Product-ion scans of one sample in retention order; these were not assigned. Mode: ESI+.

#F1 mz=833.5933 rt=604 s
115.0761 (49)
117.0919 (75)
157.1231 (43)
175.1335 (69)
233.1741 (46)
389.2518 (62)
447.2976 (66)
505.3379 (64)
563.3813 (48)
621.4198 (57)
679.4645 (52)
737.5020 (43)
830.0635 (100)
830.5699 (54)

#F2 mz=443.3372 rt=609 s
179.0682 (3)
259.0382 (5)
315.0967 (3)
333.1046 (4)
389.1724 (7)
390.1772 (3)
441.3191 (2)
443.3351 (100)

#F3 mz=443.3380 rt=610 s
179.0730 (4)
259.0357 (6)
315.0980 (6)
333.1055 (4)
371.1468 (3)
389.1695 (12)
441.3120 (3)
443.3362 (100)

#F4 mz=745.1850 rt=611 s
117.0911 (7)
380.2482 (5)
389.2503 (6)
409.2670 (9)
438.2919 (6)
447.2966 (7)
467.3091 (7)
496.3339 (5)
505.3396 (6)
554.3767 (8)
563.3745 (8)
621.4194 (6)
679.4631 (5)
745.1841 (100)

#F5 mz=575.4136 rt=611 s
87.0454 (18)
99.0810 (11)
108.0862 (16)
115.0760 (9)
117.0927 (16)
157.1244 (11)
175.1327 (9)
233.1759 (10)
282.2845 (8)
337.1046 (22)
389.2548 (16)
447.2927 (15)
563.3756 (13)
575.4169 (100)

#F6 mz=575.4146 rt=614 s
87.0461 (28)
99.0810 (15)
108.0866 (42)
115.0753 (23)
117.0916 (40)
137.1078 (22)
157.1217 (21)
175.1339 (33)
233.1761 (15)
389.2531 (20)
447.2943 (21)
505.3298 (17)
563.3810 (16)
575.4158 (100)

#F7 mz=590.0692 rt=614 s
155.0806 (3)
174.0723 (6)
203.0909 (4)
209.0308 (3)
232.1146 (6)
249.0604 (6)
365.1458 (3)
389.2547 (3)
438.2943 (3)
447.2912 (4)
505.3352 (3)
539.2742 (3)
563.3765 (5)
590.0689 (100)

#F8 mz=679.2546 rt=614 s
337.1058 (47)
338.1085 (8)
365.1374 (100)
366.1408 (23)
367.1464 (3)

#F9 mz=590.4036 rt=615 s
117.0918 (3)
174.0734 (4)
175.0703 (4)
203.0923 (3)
204.0910 (3)
232.1131 (3)
249.0663 (3)
262.1342 (3)
380.2440 (2)
389.2551 (4)
447.2956 (5)
505.3349 (4)
563.3806 (3)
590.4043 (100)

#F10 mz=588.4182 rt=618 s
115.0772 (33)
117.0919 (40)
155.0785 (60)
157.1059 (35)
174.0730 (87)
203.0946 (100)
232.1168 (60)
249.0647 (43)
307.1070 (36)
389.2538 (58)
409.2683 (49)
447.2908 (49)
481.2390 (33)
558.0139 (59)

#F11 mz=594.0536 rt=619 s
174.0731 (14)
175.0729 (10)
203.0939 (12)
209.0334 (12)
232.1127 (9)
247.0513 (10)
249.0605 (22)
365.1430 (15)
389.2545 (12)
505.3338 (11)
590.4051 (27)
590.7355 (100)
591.0739 (52)
591.4070 (14)

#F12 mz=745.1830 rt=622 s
117.0933 (9)
175.1350 (6)
380.2510 (7)
380.7526 (10)
409.2751 (6)
438.2862 (6)
447.2916 (9)
467.3131 (13)
505.3340 (6)
554.3704 (6)
563.3807 (5)
679.4635 (6)
737.5076 (7)
745.1829 (100)

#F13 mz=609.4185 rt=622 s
155.0775 (4)
174.0724 (5)
175.0704 (5)
232.1143 (6)
290.1577 (3)
307.1024 (4)
363.1364 (3)
365.1364 (4)
389.2557 (5)
409.2677 (6)
447.2983 (5)
448.3020 (3)
505.3328 (5)
609.4166 (100)

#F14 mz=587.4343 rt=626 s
59.0527 (13)
79.0683 (10)
87.0453 (51)
97.0658 (8)
99.0813 (40)
108.0874 (32)
115.0756 (40)
117.0921 (100)
157.1227 (25)
175.1333 (76)
233.1744 (11)
234.1816 (8)
367.2711 (9)
558.0193 (28)

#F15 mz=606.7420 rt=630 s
155.0780 (31)
174.0721 (100)
175.0700 (34)
203.0925 (67)
204.0927 (41)
209.0327 (25)
232.1157 (75)
233.1135 (41)
249.0651 (42)
251.0581 (22)
261.1366 (46)
290.1565 (39)
365.1458 (27)
481.2364 (23)

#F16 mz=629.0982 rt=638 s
117.0905 (3)
174.0725 (4)
203.0949 (6)
232.1137 (4)
261.1352 (3)
389.2519 (5)
409.2662 (4)
438.2869 (4)
447.2921 (7)
467.3098 (4)
505.3376 (6)
563.3815 (5)
621.4246 (4)
629.0981 (100)

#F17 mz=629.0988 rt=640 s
117.0905 (3)
174.0730 (5)
203.0939 (3)
232.1156 (4)
380.2503 (3)
389.2500 (5)
409.2693 (3)
438.2930 (4)
447.2957 (7)
496.3284 (3)
505.3383 (5)
563.3784 (5)
621.4196 (6)
629.0976 (100)

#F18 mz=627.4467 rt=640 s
117.0919 (13)
174.0724 (23)
203.0936 (18)
232.1129 (13)
389.2510 (13)
409.2672 (16)
438.2939 (13)
447.2937 (23)
467.3112 (12)
505.3381 (19)
563.3768 (16)
621.4222 (20)
624.0339 (100)
625.0408 (20)

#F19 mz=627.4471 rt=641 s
174.0717 (13)
175.1339 (17)
203.0947 (18)
232.1147 (23)
389.2518 (20)
409.2698 (13)
438.2900 (13)
447.2937 (17)
467.3106 (13)
505.3364 (15)
563.3764 (16)
621.4188 (16)
624.0352 (100)
625.0402 (17)

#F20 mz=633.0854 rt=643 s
174.0724 (28)
203.0935 (14)
209.0303 (15)
249.0620 (26)
307.1066 (14)
365.1468 (14)
481.2353 (14)
505.3342 (20)
563.3768 (19)
621.4207 (22)
629.4332 (100)
629.7689 (91)
630.1004 (50)
630.4303 (14)

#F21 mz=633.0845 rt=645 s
174.0729 (29)
203.0916 (14)
232.1145 (20)
247.0490 (19)
249.0626 (21)
305.0906 (14)
307.1039 (15)
447.2943 (14)
505.3373 (21)
563.3846 (18)
621.4173 (24)
629.4324 (100)
629.7662 (89)
630.1028 (42)

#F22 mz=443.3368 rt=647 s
179.0676 (8)
259.0338 (9)
315.1002 (5)
389.1738 (9)
443.3353 (100)

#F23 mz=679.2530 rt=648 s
243.0975 (2)
337.1068 (48)
338.1089 (11)
365.1378 (100)
366.1418 (26)
367.1405 (3)

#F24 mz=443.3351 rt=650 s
119.0854 (3)
179.0678 (7)
259.0333 (6)
315.0959 (9)
333.1088 (5)
389.1713 (7)
441.3176 (5)
443.3346 (100)

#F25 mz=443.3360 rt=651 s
179.0692 (6)
259.0342 (4)
315.1033 (3)
389.1708 (7)
441.3246 (4)
443.3365 (100)

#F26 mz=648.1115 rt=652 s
117.0927 (7)
174.0719 (4)
175.1324 (5)
232.1134 (4)
337.1052 (22)
389.2509 (7)
409.2712 (7)
409.7719 (4)
447.2943 (10)
467.3121 (5)
505.3341 (8)
563.3768 (5)
621.4210 (7)
648.1109 (100)

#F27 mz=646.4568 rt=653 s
117.0916 (69)
155.0791 (47)
175.1327 (50)
261.1323 (43)
337.1062 (65)
389.2520 (77)
409.2660 (60)
409.7731 (55)
438.2911 (71)
447.2929 (100)
467.3104 (66)
505.3358 (65)
563.3798 (68)
621.4237 (77)

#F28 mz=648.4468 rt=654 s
117.0916 (5)
175.1319 (4)
337.1053 (14)
380.2473 (4)
389.2495 (6)
409.2672 (5)
438.2873 (4)
447.2940 (6)
467.3086 (5)
496.3284 (4)
505.3356 (6)
563.3788 (6)
621.4204 (6)
648.4454 (100)

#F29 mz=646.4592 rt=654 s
117.0923 (54)
175.1333 (56)
203.0932 (34)
337.1061 (36)
351.2264 (37)
380.2458 (43)
389.2530 (70)
409.2668 (46)
438.2909 (54)
447.2957 (100)
496.3320 (46)
505.3349 (64)
563.3821 (62)
621.4198 (67)

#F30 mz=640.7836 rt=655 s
117.0907 (65)
175.1324 (60)
351.2266 (32)
380.2453 (56)
389.2511 (74)
409.2678 (64)
438.2897 (67)
438.7947 (44)
447.2952 (100)
467.3107 (46)
496.3327 (60)
505.3365 (48)
563.3776 (48)
621.4213 (47)

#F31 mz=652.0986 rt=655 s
174.0738 (6)
209.0319 (5)
249.0636 (5)
307.1006 (4)
337.1056 (41)
338.1052 (9)
365.1442 (5)
563.3832 (4)
621.4212 (8)
648.1146 (5)
648.4456 (78)
648.7797 (100)
649.1160 (60)
649.4506 (22)

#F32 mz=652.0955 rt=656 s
174.0719 (6)
203.0929 (5)
232.1146 (5)
337.1054 (33)
338.1092 (6)
505.3345 (5)
563.3820 (6)
621.4244 (7)
648.1146 (8)
648.4448 (83)
648.7798 (100)
649.1138 (56)
649.4502 (18)
649.7815 (8)

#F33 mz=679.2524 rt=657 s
243.0990 (3)
337.1060 (43)
338.1088 (9)
365.1366 (100)
366.1415 (28)
367.1465 (3)

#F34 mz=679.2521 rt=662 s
174.0736 (2)
337.1060 (50)
338.1087 (8)
365.1371 (100)
366.1408 (21)
367.1434 (5)

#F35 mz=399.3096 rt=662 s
115.9651 (4)
117.9595 (3)
119.0863 (4)
133.1006 (3)
133.9757 (4)
135.1174 (4)
147.1177 (11)
161.1324 (4)
396.4200 (12)
397.3055 (2)
397.3352 (4)
397.3853 (3)
397.4244 (5)
399.3096 (100)

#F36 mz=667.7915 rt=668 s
117.0916 (7)
313.1982 (4)
389.2517 (6)
409.2711 (6)
438.2888 (6)
438.7897 (4)
447.2919 (10)
448.2968 (4)
467.3083 (4)
496.3287 (6)
505.3363 (5)
563.3749 (6)
621.4195 (6)
667.7945 (100)

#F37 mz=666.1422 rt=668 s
117.0912 (69)
313.1993 (54)
380.2500 (56)
389.2531 (90)
409.2689 (98)
438.2873 (94)
438.7941 (64)
447.2939 (100)
467.3105 (72)
496.3310 (47)
505.3341 (91)
563.3783 (71)
621.4212 (69)
663.4624 (46)

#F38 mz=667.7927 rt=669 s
117.0924 (6)
175.1342 (5)
380.2473 (6)
389.2527 (7)
409.2674 (6)
438.2892 (5)
447.2945 (9)
467.3123 (6)
496.3312 (4)
505.3341 (7)
525.3522 (5)
563.3734 (8)
621.4189 (8)
667.7935 (100)

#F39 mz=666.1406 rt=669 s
117.0907 (66)
175.1335 (46)
380.2452 (45)
389.2497 (60)
409.2684 (68)
438.2928 (53)
438.7894 (52)
447.2925 (100)
467.3099 (43)
467.8133 (31)
496.8336 (38)
505.3356 (67)
563.3779 (53)
621.4191 (71)

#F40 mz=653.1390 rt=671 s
87.0457 (15)
108.0861 (20)
115.0767 (8)
117.0918 (25)
157.1232 (12)
166.1274 (12)
175.1331 (14)
233.1746 (10)
337.1047 (100)
338.1096 (23)
389.2523 (16)
447.2970 (14)
505.3328 (13)
621.4188 (12)

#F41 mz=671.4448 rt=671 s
174.0714 (6)
203.0945 (4)
209.0313 (4)
232.1165 (5)
249.0613 (6)
481.2368 (5)
563.3790 (4)
621.4202 (6)
667.4615 (7)
667.7942 (79)
668.1257 (100)
668.4616 (61)
668.7961 (24)
669.1321 (7)

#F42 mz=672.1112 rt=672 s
174.0737 (43)
203.0917 (26)
249.0645 (26)
261.1359 (23)
307.1064 (30)
365.1470 (25)
389.2513 (23)
423.1875 (25)
563.3766 (28)
621.4223 (37)
668.1243 (34)
668.4612 (100)
668.7924 (86)
669.1283 (34)

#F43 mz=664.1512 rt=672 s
117.0913 (66)
313.1999 (45)
380.2476 (57)
389.2505 (73)
409.2689 (100)
438.2903 (57)
438.7901 (54)
447.2937 (88)
467.3096 (52)
496.3318 (48)
505.3354 (58)
525.3549 (46)
563.3784 (61)
621.4197 (65)

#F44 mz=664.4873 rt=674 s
117.0922 (65)
175.1330 (71)
380.2464 (53)
389.2509 (94)
409.2686 (71)
438.2887 (79)
438.7912 (46)
447.2936 (100)
467.3106 (55)
496.3312 (44)
505.3359 (87)
525.3513 (45)
563.3806 (72)
621.4197 (63)

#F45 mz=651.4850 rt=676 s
99.0820 (15)
108.0860 (28)
115.0756 (17)
117.0930 (18)
137.1078 (20)
157.1205 (18)
175.1326 (23)
233.1754 (9)
337.1055 (100)
338.1098 (20)
389.2520 (11)
447.2960 (10)
505.3413 (9)
648.4426 (11)

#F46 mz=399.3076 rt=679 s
115.9631 (7)
116.9731 (3)
117.9596 (4)
126.9670 (2)
133.9750 (3)
147.1175 (3)
246.0912 (3)
248.0701 (6)
324.6528 (2)
325.1549 (2)
352.6791 (13)
353.1809 (4)
353.6692 (2)
399.3104 (100)

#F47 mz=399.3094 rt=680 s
115.9646 (13)
116.9735 (5)
117.9613 (3)
126.9516 (2)
133.9736 (7)
147.1149 (3)
149.9861 (3)
208.0424 (2)
352.6819 (8)
353.1780 (4)
399.3091 (100)

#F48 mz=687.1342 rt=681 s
115.0763 (6)
247.0479 (6)
342.2275 (6)
380.2469 (13)
389.2519 (8)
409.2704 (6)
447.2939 (12)
467.8099 (6)
496.3340 (6)
505.3309 (7)
563.3845 (8)
621.4222 (8)
679.4636 (12)
687.1408 (100)

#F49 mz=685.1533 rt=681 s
99.0799 (59)
115.0755 (42)
117.0912 (82)
232.1139 (41)
389.2495 (44)
438.2827 (45)
438.7869 (37)
447.2950 (59)
467.3099 (100)
496.3383 (42)
505.3389 (36)
563.3798 (50)
621.4219 (61)
679.4557 (72)

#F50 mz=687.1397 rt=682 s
117.0922 (4)
175.1347 (5)
389.2499 (5)
409.2659 (5)
438.2910 (11)
438.7966 (5)
447.2902 (7)
467.3150 (5)
496.3395 (5)
505.3338 (7)
621.4243 (6)
622.4211 (6)
679.4648 (7)
687.1398 (100)

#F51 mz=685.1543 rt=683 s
175.1323 (50)
380.2429 (60)
389.2513 (38)
438.2837 (60)
447.2922 (100)
467.8112 (40)
496.3274 (53)
505.3350 (58)
525.3605 (42)
554.3760 (36)
564.3890 (45)
612.4220 (48)
621.4192 (50)
679.4692 (40)

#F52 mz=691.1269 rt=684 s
99.0814 (6)
174.0728 (8)
183.0822 (7)
203.0935 (13)
249.0589 (8)
307.1048 (7)
481.2278 (8)
561.3701 (6)
679.4657 (6)
687.1395 (10)
687.4755 (100)
687.8094 (67)
688.1437 (39)
688.4711 (9)

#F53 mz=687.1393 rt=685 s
117.0898 (4)
331.2094 (4)
380.2440 (5)
389.2527 (5)
409.2666 (7)
438.2917 (7)
438.7904 (5)
447.2938 (9)
467.3109 (8)
505.3337 (6)
563.3755 (6)
621.4182 (8)
679.4615 (6)
687.1393 (100)

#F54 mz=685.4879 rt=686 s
117.0914 (66)
157.1249 (49)
175.1329 (53)
380.2470 (51)
389.2511 (73)
409.2668 (54)
438.2923 (99)
438.7915 (54)
447.2938 (85)
467.3084 (50)
505.3370 (75)
563.3755 (54)
621.4166 (73)
679.4617 (100)

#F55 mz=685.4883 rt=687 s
117.0914 (56)
175.1318 (56)
380.2458 (57)
389.2515 (90)
409.2684 (100)
438.2875 (68)
447.2944 (92)
467.3107 (66)
467.8113 (50)
496.3309 (45)
505.3374 (70)
563.3802 (75)
621.4213 (61)
679.4645 (71)

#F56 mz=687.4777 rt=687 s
117.0913 (6)
380.2489 (7)
389.2502 (9)
409.2686 (8)
438.2906 (13)
438.7910 (6)
447.2944 (13)
467.3115 (12)
496.3331 (8)
505.3380 (11)
621.4208 (11)
679.4637 (8)
680.4644 (6)
687.4755 (100)

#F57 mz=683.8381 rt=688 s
117.0911 (76)
175.1339 (39)
366.1385 (41)
380.2487 (53)
389.2506 (74)
409.2671 (62)
438.2920 (73)
447.2928 (100)
467.3120 (59)
496.3294 (64)
505.3350 (91)
563.3762 (60)
621.4163 (59)
679.4608 (72)

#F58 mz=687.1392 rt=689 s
117.0924 (5)
380.2469 (5)
389.2539 (6)
409.2678 (6)
438.2912 (7)
438.7912 (4)
447.2941 (6)
467.3120 (7)
496.3331 (4)
505.3366 (7)
563.3776 (5)
621.4172 (6)
679.4612 (7)
687.1398 (100)

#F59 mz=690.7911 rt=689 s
174.0728 (4)
203.0939 (3)
447.2947 (3)
481.2339 (3)
505.3374 (3)
563.3773 (3)
621.4186 (4)
679.4611 (4)
686.8042 (9)
687.1413 (94)
687.4750 (100)
687.8093 (61)
688.1450 (22)
688.4754 (7)

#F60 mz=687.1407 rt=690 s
117.0913 (4)
380.2475 (4)
389.2522 (5)
409.2688 (6)
438.2893 (7)
438.7897 (3)
447.2949 (6)
467.3117 (7)
496.3342 (3)
505.3335 (5)
563.3787 (4)
621.4180 (5)
679.4627 (7)
687.1404 (100)

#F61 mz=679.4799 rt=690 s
117.0904 (21)
175.1326 (16)
337.1043 (38)
365.1353 (100)
366.1395 (23)
380.2464 (18)
389.2522 (18)
409.2679 (23)
438.2904 (19)
447.2910 (20)
467.3112 (28)
496.3314 (16)
505.3340 (18)
525.3536 (16)

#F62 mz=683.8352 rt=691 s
117.0913 (54)
175.1330 (48)
380.2478 (60)
389.2520 (91)
409.2694 (68)
438.2908 (81)
447.2937 (100)
467.3070 (67)
496.3307 (69)
505.3347 (65)
525.3506 (65)
563.3793 (78)
621.4196 (63)
679.4598 (72)

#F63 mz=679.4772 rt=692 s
117.0911 (20)
175.1338 (22)
337.1042 (55)
365.1366 (100)
366.1385 (21)
380.2451 (15)
389.2511 (21)
409.2673 (22)
438.2906 (21)
447.2940 (32)
467.3112 (21)
496.3324 (21)
505.3328 (26)
563.3762 (21)

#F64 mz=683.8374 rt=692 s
117.0919 (48)
175.1333 (52)
380.2454 (52)
389.2517 (57)
409.2693 (77)
438.2895 (66)
447.2952 (100)
467.3106 (67)
496.3327 (69)
505.3348 (65)
525.3513 (40)
563.3788 (50)
621.4217 (58)
679.4603 (78)

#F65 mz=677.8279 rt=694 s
117.0915 (18)
157.1044 (13)
175.1355 (12)
337.1061 (54)
365.1363 (100)
366.1408 (23)
380.2456 (13)
389.2532 (12)
409.2661 (18)
438.2885 (17)
447.2937 (18)
467.3106 (22)
496.3322 (13)
563.3813 (14)

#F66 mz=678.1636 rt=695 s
117.0910 (11)
337.1044 (54)
365.1366 (100)
366.1395 (20)
380.2472 (14)
389.2520 (16)
409.2690 (18)
438.2906 (24)
447.2943 (18)
467.3070 (14)
467.8094 (11)
496.3338 (12)
505.3344 (13)
563.3757 (12)

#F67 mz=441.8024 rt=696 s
115.9612 (57)
179.0692 (31)
259.0354 (47)
315.0976 (43)
389.1700 (100)

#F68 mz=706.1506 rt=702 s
313.2038 (5)
365.1367 (93)
366.1393 (14)
389.2530 (5)
409.2736 (6)
409.7730 (6)
438.2874 (6)
447.2943 (9)
496.3305 (5)
525.3523 (5)
563.3785 (6)
621.4178 (5)
679.4573 (7)
706.1523 (100)

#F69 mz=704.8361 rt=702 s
117.0922 (7)
365.1374 (100)
366.1362 (11)
389.2502 (8)
409.2707 (8)
409.7672 (9)
438.2908 (14)
447.2950 (12)
467.3135 (9)
496.8374 (7)
525.3524 (9)
563.3809 (8)
621.4167 (10)
679.4589 (9)

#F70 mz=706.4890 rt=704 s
117.0922 (7)
365.1365 (53)
366.1375 (7)
380.2502 (6)
389.2503 (5)
409.2680 (5)
438.2883 (7)
447.2944 (8)
467.3115 (6)
505.3368 (5)
563.3750 (6)
621.4184 (6)
679.4591 (5)
706.4861 (100)

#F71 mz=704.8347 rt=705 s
117.0920 (13)
233.1744 (11)
365.1369 (100)
366.1405 (11)
389.2489 (14)
409.2665 (13)
438.2879 (20)
447.2919 (24)
467.3108 (16)
496.3333 (20)
505.3359 (18)
563.3808 (11)
621.4139 (15)
679.4661 (14)

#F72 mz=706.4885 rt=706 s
365.1369 (26)
366.1381 (5)
380.2473 (5)
389.2517 (6)
409.2680 (7)
438.2863 (7)
447.2935 (8)
467.3098 (5)
496.3314 (5)
505.3362 (6)
563.3777 (4)
621.4219 (6)
679.4626 (6)
706.4875 (100)

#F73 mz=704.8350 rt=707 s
117.0915 (27)
175.1342 (24)
365.1371 (100)
380.2455 (33)
389.2510 (28)
409.2661 (35)
438.2872 (38)
447.2927 (50)
467.3096 (43)
496.3332 (33)
505.3371 (40)
563.3749 (31)
621.4153 (36)
679.4614 (31)

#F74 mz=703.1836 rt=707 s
351.2272 (37)
365.1364 (100)
380.2471 (44)
389.2513 (53)
409.2687 (46)
438.2906 (58)
447.2931 (49)
467.3086 (59)
496.3317 (59)
505.3328 (61)
525.3513 (48)
563.3756 (41)
621.4174 (45)
679.4602 (55)

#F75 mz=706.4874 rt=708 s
365.1362 (16)
380.2461 (4)
389.2494 (4)
409.2699 (5)
438.2914 (8)
447.2941 (7)
467.3110 (5)
467.8141 (4)
496.3326 (4)
505.3333 (6)
563.3813 (4)
621.4197 (5)
679.4579 (5)
706.4871 (100)

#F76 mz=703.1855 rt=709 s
117.0918 (54)
365.1374 (100)
380.2443 (55)
389.2511 (62)
409.2689 (92)
438.2885 (92)
447.2931 (72)
467.3105 (65)
496.3318 (66)
505.3342 (55)
525.3536 (51)
563.3766 (44)
621.4199 (53)
679.4610 (66)

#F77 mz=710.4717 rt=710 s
174.0729 (2)
203.0919 (3)
261.1345 (3)
365.1360 (29)
366.1378 (9)
447.2945 (3)
563.3832 (3)
679.4619 (3)
706.4889 (19)
706.8217 (100)
707.1555 (62)
707.4909 (33)
707.8210 (8)
708.1652 (3)

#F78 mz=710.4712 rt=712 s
174.0709 (3)
307.1071 (2)
365.1357 (27)
366.1395 (9)
447.2932 (3)
621.4127 (3)
679.4641 (2)
706.4881 (16)
706.7203 (3)
706.8222 (100)
707.1540 (71)
707.4901 (37)
707.8253 (10)
708.1601 (4)

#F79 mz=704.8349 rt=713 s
117.0911 (32)
365.1373 (100)
380.2449 (32)
389.2499 (48)
409.2676 (65)
438.2857 (64)
447.2943 (43)
467.3074 (42)
467.8121 (29)
496.3311 (50)
505.3355 (49)
563.3778 (33)
621.4188 (38)
679.4631 (44)

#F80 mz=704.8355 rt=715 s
117.0920 (34)
365.1368 (100)
380.2428 (29)
389.2515 (39)
409.2679 (56)
438.2893 (48)
447.2913 (68)
467.3098 (47)
496.3301 (40)
496.8351 (28)
505.3355 (36)
563.3748 (30)
621.4158 (33)
679.4611 (43)

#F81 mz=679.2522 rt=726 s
337.1058 (44)
338.1092 (11)
365.1355 (100)
366.1381 (23)
367.1440 (3)

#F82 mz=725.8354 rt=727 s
99.0813 (3)
117.0926 (4)
175.1315 (2)
380.2435 (2)
389.2510 (4)
409.2686 (3)
438.2880 (7)
447.2935 (5)
496.3321 (3)
525.3502 (2)
563.3758 (3)
621.4202 (4)
679.4699 (2)
725.8337 (100)

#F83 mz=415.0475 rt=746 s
105.0340 (27)
106.0391 (3)
149.0595 (100)
150.0628 (11)
150.9841 (11)
168.9949 (3)
195.0083 (9)
212.9856 (10)
230.9950 (4)
238.9987 (21)
257.0070 (3)
265.0155 (4)
283.0261 (26)
415.0421 (2)

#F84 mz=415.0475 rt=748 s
105.0340 (43)
149.0597 (100)
150.0633 (8)
150.9833 (15)
168.9943 (4)
195.0105 (7)
200.9875 (4)
212.9855 (13)
230.9936 (6)
238.9997 (18)
265.0164 (9)
283.0270 (36)
284.0294 (4)
415.0429 (4)

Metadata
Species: Homo sapiens
Mass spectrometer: maXis
Preparation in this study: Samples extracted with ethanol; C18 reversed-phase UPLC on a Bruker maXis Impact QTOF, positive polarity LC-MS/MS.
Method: C18 RP-UPLC maXis Impact positive mode
Clinical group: healthy late preterm infant
Material: feces
MassIVE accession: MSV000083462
